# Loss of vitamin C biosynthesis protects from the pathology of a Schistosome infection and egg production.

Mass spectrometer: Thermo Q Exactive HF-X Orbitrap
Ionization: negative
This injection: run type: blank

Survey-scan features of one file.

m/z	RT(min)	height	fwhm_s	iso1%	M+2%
279.997	8.00	8.1e4	7	-	-
311.296	8.00	7.9e4	23	-	-
293.082	8.00	7.5e4	14	-	-
255.222	8.00	7.1e4	5	-	-
126.017	8.02	3.7e5	252	-	-
172.036	8.02	2.6e5	11	-	-
186.038	8.02	2.1e5	10	-	-
104.055	8.02	1.6e5	8	-	-
255.159	8.02	1.3e5	24	-	-
305.996	8.02	9.2e4	16	-	-
284.099	8.02	7.6e4	8	-	-
144.028	8.02	7.0e4	9	-	-
446.151	8.04	6.4e5	8	-	-
104.037	8.04	4.4e5	7	-	-
255.309	8.04	1.7e5	46	-	-
345.080	8.04	1.5e5	8	-	-
176.023	8.04	1.4e5	9	-	-
327.181	8.04	1.3e5	25	-	-
131.082	8.05	4.0e5	10	-	-
111.009	8.05	2.2e5	42	-	-
254.006	8.05	1.2e5	6	-	-
217.055	8.05	1.2e5	9	-	-
175.020	8.07	9.1e5	18	17	-
174.088	8.07	4.6e5	11	-	-
116.007	8.07	2.6e5	9	-	-
94.982	8.07	1.2e5	17	-	-
155.038	8.07	1.1e5	17	-	-
97.029	8.07	1.0e5	6	-	-
340.064	8.07	9.1e4	10	-	-
185.045	8.07	8.1e4	11	-	-
391.021	8.07	7.1e4	19	-	-
170.833	8.09	6.0e5	9	-	-
309.109	8.09	1.2e5	10	-	-
113.061	8.09	9.7e4	60	-	-
310.902	8.09	8.2e4	14	-	-
155.947	8.09	7.4e4	9	-	-
473.162	8.09	7.3e4	9	-	-
271.228	8.09	7.2e4	13	-	-
487.178	8.11	1.5e5	7	-	-
121.039	8.11	1.3e5	31	-	-
